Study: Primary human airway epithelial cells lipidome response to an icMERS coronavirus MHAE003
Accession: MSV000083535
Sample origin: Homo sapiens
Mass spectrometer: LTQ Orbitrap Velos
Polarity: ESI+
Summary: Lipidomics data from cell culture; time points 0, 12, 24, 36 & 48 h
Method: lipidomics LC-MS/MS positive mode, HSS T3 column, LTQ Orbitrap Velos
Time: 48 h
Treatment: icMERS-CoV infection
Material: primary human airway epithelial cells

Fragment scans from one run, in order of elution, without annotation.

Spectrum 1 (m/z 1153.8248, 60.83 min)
1136.063/999 992.202/909 1001.240/562 1080.137/527 667.260/480 1042.140/456 1094.540/356 1118.363/326 979.163/267 830.221/259 613.935/259 840.974/194 490.715/172 444.714/164 1077.237/162 687.687/161 780.466/159 494.410/156

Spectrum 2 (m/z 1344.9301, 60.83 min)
1222.055/999 602.475/890 1295.404/889 1111.037/643 1327.418/570 800.058/559 1218.249/483 760.809/461 424.205/432 1012.824/396 785.866/392 813.370/372 693.278/356 403.311/347 440.386/337 747.609/325 1105.399/306 1054.135/302

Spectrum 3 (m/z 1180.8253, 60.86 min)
695.046/999 1019.129/655 1163.521/387 1018.265/324 568.512/321 498.798/314 596.910/300 991.824/276 578.453/256 1155.882/253 1063.236/193 1068.330/189 476.771/185 345.961/171 1122.338/164 480.462/162 630.810/157 1170.648/147

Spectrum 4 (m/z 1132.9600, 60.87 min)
970.716/999 971.715/141 264.269/136 265.272/75 808.662/47 527.158/32 293.302/31 292.299/30

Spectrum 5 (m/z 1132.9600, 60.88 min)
971.120/999 646.865/489 628.820/372 972.132/358 645.897/321 644.917/264 809.001/185 627.895/181 970.195/128 626.967/113 1021.221/104 631.003/71 808.151/48 278.799/37

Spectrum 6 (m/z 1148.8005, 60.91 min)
1131.256/999 986.986/970 1119.232/597 1128.094/525 645.035/479 662.629/408 979.849/344 1037.399/343 1064.890/336 563.711/320 588.186/254 532.691/250 810.937/214 535.630/208 825.194/194 720.996/170 1140.071/170 556.317/169

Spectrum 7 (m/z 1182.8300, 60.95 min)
945.137/999 1019.176/989 694.948/928 582.556/772 578.639/770 697.051/727 859.129/694 1165.273/635 857.260/627 1022.883/545 1013.162/473 963.017/469 1021.140/440 585.143/432 1070.480/430 339.265/406 875.378/336 1018.270/314

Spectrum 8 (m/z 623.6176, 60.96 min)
605.648/999 604.641/559 511.260/536 282.280/444 567.324/405 551.308/354 264.269/307 283.282/303 299.309/293 301.293/269 310.308/244 300.290/228 265.267/198 300.325/197 294.313/179 199.159/178 296.334/171 470.698/165

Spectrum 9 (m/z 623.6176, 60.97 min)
565.780/999 605.841/677 604.890/366 567.542/359 606.792/126 566.926/50

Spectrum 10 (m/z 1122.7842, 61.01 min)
1105.207/999 1063.518/778 950.581/582 940.548/532 888.250/516 597.347/462 635.894/457 1091.167/446 339.379/445 760.849/289 633.927/287 961.377/254 844.031/249 1089.390/240 1031.634/235 662.773/229 255.711/216 817.385/215

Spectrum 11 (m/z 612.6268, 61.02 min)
595.844/999 594.879/950 468.733/152 426.654/145 454.674/122 552.819/108 510.753/103 566.836/103 455.666/90 553.901/89 427.658/80 567.813/80 538.769/74 511.758/71 408.656/71 496.761/69 539.848/66 524.794/64

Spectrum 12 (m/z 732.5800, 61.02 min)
184.073/999 368.324/351 367.320/208 369.326/204 340.292/84 365.265/53 339.289/50 364.261/43 341.295/37

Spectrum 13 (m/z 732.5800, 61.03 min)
364.427/999 365.423/966 713.792/419 393.466/281 714.827/252 366.415/234 392.482/215 184.134/149 394.476/71 391.478/36 419.509/36

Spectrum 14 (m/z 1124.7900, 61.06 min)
522.644/999 1013.190/868 494.579/792 1107.188/561 511.133/446 1064.058/400 575.973/359 609.783/358 1089.459/348 1083.389/332 734.996/316 309.311/308 771.854/294 991.276/285 652.664/282 1091.166/270 603.807/267 563.986/261

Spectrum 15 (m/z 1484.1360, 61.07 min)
754.777/999 730.901/486 392.432/269 981.208/168 589.867/128 977.152/122 613.810/108 730.135/81 364.435/73 1005.193/65 780.961/62 736.741/54 976.493/50 755.704/44 1468.735/43 980.365/38

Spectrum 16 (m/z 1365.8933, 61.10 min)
1348.303/999 1277.965/603 1236.316/531 1305.577/493 754.698/391 615.731/379 737.367/372 1204.602/368 1013.054/364 1156.624/360 1257.804/324 1145.254/317 771.645/307 786.956/270 1332.419/251 1220.111/244 1022.390/236 1324.294/221

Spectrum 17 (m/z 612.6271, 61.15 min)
594.852/999 496.699/107 566.845/89 510.745/80 552.799/75 524.754/71 538.791/67 468.663/57 576.863/51 450.703/49 578.881/49 464.756/46 482.715/44

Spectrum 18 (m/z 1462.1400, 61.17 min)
731.823/999 732.795/743 730.796/603 392.421/282 393.443/247 589.817/227 983.201/214 590.822/203 982.185/202 364.422/166 955.144/146 954.417/108 591.755/81 713.850/76 981.151/68 713.067/43 953.134/31

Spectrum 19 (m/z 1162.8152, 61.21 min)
676.874/999 1001.110/390 658.982/326 839.039/283 1145.315/194 1002.532/118 678.255/115 552.772/78 567.933/73 1131.068/65 674.926/63 1101.260/63 1024.296/63 906.989/63 936.953/57 595.767/53 436.939/50 425.341/47

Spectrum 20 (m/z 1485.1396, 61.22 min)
756.867/999 730.764/460 390.416/256 1007.137/230 615.828/177 755.921/177 754.813/168 392.481/158 979.109/155 589.802/109 732.935/57 339.414/51 738.869/48 731.936/46 418.444/46 393.426/43

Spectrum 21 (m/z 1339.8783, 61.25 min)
772.948/999 1322.580/938 1321.549/428 1261.995/398 1266.637/346 1269.909/315 531.576/304 1314.581/299 1107.112/278 1119.349/246 633.003/239 974.612/235 1182.326/213 1273.404/203 1308.335/202 755.165/179 278.191/168 696.714/159

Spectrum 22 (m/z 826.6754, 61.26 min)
685.827/999 184.110/423 808.910/183 684.957/145 767.736/119 185.088/87 683.868/75 657.861/40

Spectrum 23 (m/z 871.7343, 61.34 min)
686.837/999 853.810/299 686.160/163 812.006/89 854.910/74 687.800/74 812.849/66 835.981/49 814.117/46 759.019/38 615.636/35 503.221/33 793.901/32 838.032/31 609.837/30

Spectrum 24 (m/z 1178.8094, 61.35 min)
1017.084/999 1016.107/419 1161.266/397 1067.471/185 1130.241/178 1157.506/169 692.813/159 1120.530/152 675.000/139 1163.319/117 1015.064/110 1049.236/105 906.900/102 841.006/99 910.974/95 855.062/90 998.970/88 821.145/86

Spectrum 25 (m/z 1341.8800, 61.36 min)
774.920/999 773.971/829 772.761/365 1230.375/293 1324.535/253 748.864/221 699.626/207 1154.030/150 1282.267/146 906.190/146 1003.152/118 959.406/114 1314.459/114 1325.401/107 669.894/100 1090.241/99 631.632/97 1279.662/90

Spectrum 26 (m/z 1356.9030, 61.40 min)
788.946/999 789.975/404 761.076/398 774.988/240 788.171/230 744.801/171 619.399/161 745.842/149 667.089/120 801.672/119 1194.666/112 1245.215/100 1327.544/99 671.698/97 1339.320/97 1338.457/89 612.842/86 522.114/82

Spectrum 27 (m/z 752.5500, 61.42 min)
709.513/999 164.008/621 752.554/332 589.555/212 120.966/206 611.536/174 307.299/127 441.237/120 145.997/76 184.073/64 414.273/51 363.289/40 95.086/33

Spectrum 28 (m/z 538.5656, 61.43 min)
239.237/999 267.268/939 520.544/375 508.545/143 183.174/85 323.330/49 301.057/48 299.060/47 109.101/44 300.326/43 417.036/39 97.101/38 270.278/36 480.513/36 123.117/35 272.296/34 149.044/34 95.086/33

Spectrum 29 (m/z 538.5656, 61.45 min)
520.855/999 503.715/230 508.736/109 521.759/105 480.731/99 519.868/73 505.335/69

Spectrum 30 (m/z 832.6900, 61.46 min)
184.073/999 309.278/110 185.077/102 246.089/97 612.608/40 125.000/32

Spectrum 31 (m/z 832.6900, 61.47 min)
803.611/999 184.120/603 647.818/519 815.017/337 630.868/210 355.286/162 670.846/156 816.035/124 773.975/117 691.876/103 823.676/94 612.878/90 246.227/87 518.117/84 631.948/80 533.627/78 774.993/70 814.328/69

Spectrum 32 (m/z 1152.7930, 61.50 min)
991.112/999 710.059/528 659.844/463 1040.127/458 1135.413/444 1093.820/377 361.748/358 706.118/328 650.053/307 995.919/278 497.438/274 525.568/260 951.089/231 1108.791/201 788.149/198 772.084/192 1010.211/191 735.174/190

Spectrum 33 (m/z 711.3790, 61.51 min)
694.297/999 692.963/409 577.717/351 340.069/223 578.691/159 655.723/122 437.523/114 665.774/76 580.964/66 612.816/50 586.840/48 590.730/47 654.762/45 438.518/43 695.140/39 675.891/34 652.800/34 666.783/33

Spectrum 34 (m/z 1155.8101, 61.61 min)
990.030/999 1137.442/561 1138.215/559 750.045/524 1034.068/517 705.899/509 726.352/484 907.110/426 546.231/419 1084.634/401 881.947/386 601.538/359 569.411/328 527.657/320 908.153/300 1098.040/278 889.741/276 958.042/268

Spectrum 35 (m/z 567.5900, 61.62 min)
267.268/999 567.589/338 268.271/211 310.310/145 296.331/126 300.326/81 536.576/68 548.576/66 95.086/53 282.315/46 109.101/46 298.310/43 239.237/41 211.205/39 311.314/36 537.579/33

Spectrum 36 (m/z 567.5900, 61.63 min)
549.840/999 548.843/892 536.837/294 537.835/176 269.024/132

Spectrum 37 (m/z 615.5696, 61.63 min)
597.765/999 596.805/567 279.329/191 305.369/91 557.743/77 470.680/73 307.382/72 559.745/65 579.836/63 484.676/59 585.843/43 541.803/39 598.800/38 265.305/37 413.664/35 554.926/34 580.862/33 469.733/33

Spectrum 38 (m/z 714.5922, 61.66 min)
295.319/999 294.315/978 266.284/225 267.288/136 296.322/122 597.640/116 264.269/73 352.393/68 184.073/65 353.395/54 283.263/49 109.101/47 677.705/46 123.117/44 309.281/42 95.086/41 483.495/31

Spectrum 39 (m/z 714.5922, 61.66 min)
696.911/999 596.841/760 677.922/746 597.828/678 695.923/612 627.718/286 678.939/263 697.864/191 657.714/130 679.883/121 658.621/113 582.799/107 573.789/98 669.769/90 656.796/88 551.735/84 568.749/82 583.768/80

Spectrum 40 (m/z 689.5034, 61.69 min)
577.380/999 521.317/752 633.443/446 443.270/194 387.208/178 465.254/94

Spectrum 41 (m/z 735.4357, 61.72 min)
184.189/999 593.814/851 718.645/782 689.799/486 718.018/442 322.194/422 690.766/353 594.809/218 717.053/199 637.797/178 592.819/154 615.769/77 591.864/71 380.418/69 185.181/66 688.910/44 495.602/44 716.139/40

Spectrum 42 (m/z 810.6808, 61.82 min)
184.073/999 627.589/786 751.582/330 146.981/265 264.269/135 626.582/102 605.547/93 207.998/59 124.999/31

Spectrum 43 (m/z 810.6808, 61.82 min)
751.807/999 792.889/500 630.913/137 750.828/79 648.914/56 627.865/51 184.112/48

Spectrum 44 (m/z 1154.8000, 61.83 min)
1137.159/999 1119.054/371 651.007/296 1105.635/279 668.888/274 575.401/272 1071.388/256 430.794/254 498.701/205 811.042/204 985.183/201 831.188/186 428.460/180 569.051/169 843.017/159 440.466/151 936.943/145 580.643/144

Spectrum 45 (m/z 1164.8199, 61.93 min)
1147.150/999 1053.153/889 991.308/397 551.660/387 1105.480/313 1064.177/296 273.095/288 426.365/255 1008.336/250 675.857/221 553.590/217 1129.029/216 706.812/208 568.844/203 513.388/200 560.682/200 1137.621/195 786.724/185

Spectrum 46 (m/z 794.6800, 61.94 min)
264.269/999 265.272/941 266.275/265 252.268/122 282.279/110 253.272/109 283.282/104 616.630/75 614.615/59 632.624/43 284.286/31

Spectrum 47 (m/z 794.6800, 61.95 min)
614.814/999 613.865/440 632.811/307 265.333/286 612.847/180 616.808/155 631.846/124 615.823/80 630.808/39 602.825/36 735.750/35

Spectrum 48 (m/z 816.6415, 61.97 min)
184.201/999 631.800/908 654.888/340 798.972/157 185.171/128 186.065/85 632.501/49

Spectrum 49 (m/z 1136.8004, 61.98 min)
975.092/999 650.891/879 632.926/848 649.875/601 648.903/376 631.898/374 813.026/331 812.049/310 630.885/243 1119.257/177 974.338/140 552.831/137 1077.017/133 768.469/119 620.926/118 925.991/116 1112.349/115 828.959/105

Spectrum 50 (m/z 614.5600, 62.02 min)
264.268/999 427.434/844 292.300/800 595.622/455 265.272/445 428.436/434 399.399/398 381.428/337 455.463/336 596.633/280 353.397/271 400.408/262 382.431/254 456.468/249 380.423/237 426.433/220 398.400/212 352.395/211

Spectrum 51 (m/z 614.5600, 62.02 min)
595.816/999 596.830/807 579.760/737 597.752/692 455.734/306 314.383/272 341.421/197 313.390/155 469.719/93 580.941/89 408.681/78 483.849/74 382.677/69 468.663/62 454.687/61 567.947/47 578.808/45 342.381/38

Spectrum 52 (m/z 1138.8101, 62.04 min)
1027.230/999 1121.108/981 1028.425/852 650.039/794 1079.262/777 1083.182/751 652.896/661 552.843/559 1020.270/558 650.873/517 1121.761/474 1096.219/444 1037.217/419 1103.326/367 580.457/366 1075.245/360 634.161/353 606.754/331

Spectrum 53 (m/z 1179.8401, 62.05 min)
1069.644/999 806.704/606 1163.236/482 841.060/430 1123.118/329 866.830/309 818.881/285 726.176/272 508.808/255 554.601/255 1107.023/253 1019.093/244 1065.331/231 809.029/230 495.886/230 850.050/218 805.832/212 591.871/199

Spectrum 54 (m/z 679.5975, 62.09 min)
623.641/999 661.867/395 622.502/223 619.887/113 661.017/107 662.868/68 567.655/61 566.740/31

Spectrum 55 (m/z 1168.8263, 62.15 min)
1088.584/999 1087.980/732 1007.121/625 1151.005/592 682.865/456 1109.266/347 658.885/326 632.949/240 1057.124/234 664.944/212 608.610/184 1080.206/180 844.830/162 582.538/144 1089.543/141 629.849/121 1071.506/117 1154.446/115

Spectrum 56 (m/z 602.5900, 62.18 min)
264.268/999 282.279/204 252.268/118

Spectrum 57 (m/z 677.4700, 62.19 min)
621.594/999 565.523/101 622.363/47

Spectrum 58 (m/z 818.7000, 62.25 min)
638.797/999 184.110/745 656.850/293 185.112/222 800.938/136 640.818/117 186.114/105 626.844/34

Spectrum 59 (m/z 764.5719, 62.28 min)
184.073/999 266.284/662 294.315/333 292.300/254 185.077/219 186.077/119 465.358/111 320.331/45 102.128/44 95.086/34 603.539/31

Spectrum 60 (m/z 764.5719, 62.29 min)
465.443/999 184.070/909 746.963/681 579.726/540 266.312/489 603.728/235 185.097/231 491.592/223 747.912/199 745.896/176 575.638/169 729.815/162 708.803/137 493.513/116 677.612/115 707.805/92 578.695/92 706.943/90

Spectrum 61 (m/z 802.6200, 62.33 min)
661.866/999 184.163/136 660.921/131 659.863/67 784.967/31

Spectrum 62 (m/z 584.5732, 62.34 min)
566.811/999 264.995/532 567.697/157 565.774/145 550.803/59 548.856/54 528.635/42 524.765/41 538.847/36 454.711/34 496.717/34 526.578/32 482.733/32 510.846/32

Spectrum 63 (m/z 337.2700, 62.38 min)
161.211/999 133.178/831 263.973/703 97.100/478 185.139/470 177.203/389 225.228/214 113.124/197 246.264/180 213.260/172

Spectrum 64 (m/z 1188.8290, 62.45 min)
1027.101/999 1171.349/720 1028.015/241 1076.324/193 684.899/163 627.571/161 703.013/147 1077.177/145 844.162/143 1025.983/142 1049.019/133 604.302/131 1059.232/123 819.038/121 524.716/108 600.725/103 1130.308/97 595.201/94

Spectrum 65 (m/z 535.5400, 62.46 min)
517.664/999 499.678/247 516.701/166 479.562/104 237.279/79 493.665/61 137.147/49 284.345/47 295.334/45 123.116/39 475.717/38 225.272/35 219.258/32 205.144/31 408.467/31

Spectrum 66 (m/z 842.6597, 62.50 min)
184.180/999 658.847/396 185.150/175 657.917/37

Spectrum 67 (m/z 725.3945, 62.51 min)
708.609/999 707.921/751 340.162/536 669.752/490 594.823/327 706.772/195 681.737/79 608.911/70 651.783/58 668.781/41 666.796/38 364.426/37 682.770/35 349.810/31

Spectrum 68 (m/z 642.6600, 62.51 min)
624.655/999 297.334/960 470.484/769 484.499/761 526.545/696 498.515/663 540.562/657 483.497/654 512.529/619 469.480/554 296.331/526 497.513/453 554.577/445 298.338/357 511.528/357 525.544/317 539.558/273 300.322/226

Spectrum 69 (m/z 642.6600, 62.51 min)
624.881/999 623.915/513 469.673/149 483.687/147 497.711/141 586.675/133 498.731/128 525.741/126 484.689/119 470.756/118 526.834/111 511.763/111 540.773/108 512.752/104 539.776/101 554.780/86 468.654/65 437.690/61

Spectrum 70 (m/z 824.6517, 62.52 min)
683.832/999 184.084/856 765.871/227 781.803/219 764.837/124 780.799/124 806.968/109 584.621/96 807.739/78 682.909/60 556.574/49 644.837/34 764.105/31

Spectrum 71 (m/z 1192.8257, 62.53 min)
1175.310/999 1031.236/397 1081.425/308 640.874/224 606.483/199 1080.613/191 1079.590/165 1176.586/157 574.650/151 1119.699/149 583.671/147 580.669/146 933.147/146 582.703/144 1103.414/142 1161.327/141 1133.352/139 1027.005/127

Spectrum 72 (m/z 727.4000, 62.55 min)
710.542/999 351.433/867 709.556/569 340.174/229 670.777/220 342.173/202 708.465/169 596.887/163 364.410/150 453.556/126 671.812/120 341.272/74 390.453/67 669.964/53 652.929/41 663.819/38 692.122/34 664.809/33

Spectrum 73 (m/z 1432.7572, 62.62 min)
1137.064/999 1067.138/896 643.138/759 1338.395/724 1400.341/648 1215.653/547 633.789/512 1376.040/476 671.566/437 1074.072/423 852.127/415 664.856/377 1291.013/377 584.490/366 1265.912/365 818.906/351 1228.998/348 917.971/338

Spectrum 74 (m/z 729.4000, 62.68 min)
390.405/999 711.771/801 712.556/652 710.827/535 391.473/397 351.424/180 342.247/158 673.751/110 343.245/109 672.511/107 340.407/102 364.651/91 597.976/84 612.874/68 669.638/58 694.031/44 341.304/37 654.889/35
